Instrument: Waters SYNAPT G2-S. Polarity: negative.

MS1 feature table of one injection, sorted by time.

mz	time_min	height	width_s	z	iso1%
423.171	8.59	3.7e2	10	-	-
541.035	8.59	3.2e2	6	-	-
184.097	8.59	2.7e2	11	-	-
531.303	8.61	4.2e2	9	-	-
351.255	8.61	3.0e2	8	-	-
809.399	8.63	8.3e2	40	-	-
956.461	8.67	8.8e2	39	-	-
431.243	8.67	4.5e2	3	-	-
335.179	8.67	2.7e2	19	-	-
397.169	8.69	3.2e2	4	-	-
343.228	8.70	1.6e3	7	-	-
269.212	8.70	6.6e2	5	-	-
443.152	8.70	5.2e2	5	-	-
478.295	8.72	2.5e3	4	1	31
375.184	8.72	4.0e2	17	-	-
957.464	8.72	3.3e2	22	-	-
557.006	8.72	2.9e2	28	-	-
330.174	8.74	3.1e2	16	-	-
793.404	8.75	3.1e3	78	-	-
529.301	8.75	7.7e2	7	-	-
250.145	8.77	2.7e3	7	-	-
271.228	8.77	5.8e2	5	-	-
810.403	8.77	3.2e2	6	-	-
954.444	8.77	2.7e2	11	-	-
395.153	8.79	2.5e3	6	-	-
311.202	8.79	4.3e2	5	-	-
397.156	8.79	3.3e2	7	-	-
794.406	8.82	1.3e3	65	1	35
269.212	8.82	6.9e2	6	-	-
289.143	8.82	2.7e2	11	-	-
295.228	8.83	4.6e3	7	1	17
345.171	8.83	2.3e3	9	1	26
955.456	8.83	1.8e3	37	-	-
334.174	8.83	1.5e3	19	-	-
374.205	8.83	7.4e2	7	-	-
363.217	8.83	5.1e2	6	-	-
373.169	8.83	3.8e2	8	-	-
200.992	8.83	3.7e2	10	-	-
580.364	8.85	1.5e3	3	-	-
297.100	8.85	4.1e2	4	-	-
500.227	8.87	9.0e2	12	2	55
345.246	8.87	2.7e2	10	-	-
492.347	8.89	9.9e2	3	-	-
429.266	8.89	5.3e2	5	-	-
552.367	8.90	1.1e3	3	-	-
264.160	8.90	4.3e2	6	-	-
329.175	8.90	2.8e2	11	-	-
571.290	8.92	1.5e3	20	1	27
367.248	8.92	7.9e2	6	1	19
432.166	8.92	2.7e2	8	-	-
717.364	8.94	9.2e2	6	1	32
399.184	8.94	7.4e2	10	1	42
251.129	8.94	6.8e2	15	-	-
415.175	8.94	5.1e2	12	1	42
525.039	8.94	3.3e2	9	-	-
977.438	8.94	2.9e2	15	-	-
815.385	8.95	5.0e2	30	-	-
293.180	8.95	4.5e2	25	-	-
415.169	8.95	3.5e2	9	-	-
572.285	8.95	3.2e2	8	-	-
673.398	8.95	2.8e2	30	-	-
278.116	8.97	3.5e3	5	-	-
325.112	9.02	2.8e3	5	1	23
610.374	9.02	1.4e3	5	1	30
387.218	9.03	1.1e3	4	1	32
298.247	9.03	5.6e2	11	-	-
121.029	9.03	3.0e2	22	-	-
313.111	9.05	1.7e3	4	-	-
359.187	9.07	9.2e2	9	1	31
327.125	9.07	6.0e2	6	-	-
487.238	9.07	5.7e2	20	-	-
363.128	9.07	2.8e2	6	-	-
369.145	9.09	1.5e3	16	1	25
253.050	9.09	5.0e2	31	-	-
325.184	9.09	3.2e2	23	-	-
295.228	9.10	8.2e2	4	-	-
309.145	9.10	5.7e2	5	-	-
297.244	9.12	2.6e3	4	-	-
397.170	9.12	1.7e3	4	-	-
269.212	9.12	7.8e2	11	-	-
251.201	9.12	5.5e2	5	-	-
171.946	9.12	3.8e2	49	-	-
385.119	9.12	2.8e2	15	-	-
313.111	9.14	1.8e3	4	-	-
595.291	9.15	1.5e3	63	-	-
265.146	9.15	1.2e3	7	-	-
200.497	9.15	3.4e2	7	-	-
247.134	9.15	2.9e2	7	-	-
195.066	9.15	2.9e2	11	-	-
249.113	9.15	2.8e2	7	-	-
597.299	9.15	2.7e2	7	-	-
745.396	9.18	1.4e3	7	1	47
429.191	9.18	6.0e2	13	-	-
731.375	9.18	2.9e2	7	-	-
271.228	9.20	1.2e3	8	-	-
446.181	9.20	3.5e2	7	-	-
377.199	9.22	4.4e2	16	-	-
568.364	9.23	1.9e3	3	-	-
799.444	9.23	1.3e3	6	-	-
333.172	9.23	9.3e2	4	-	-
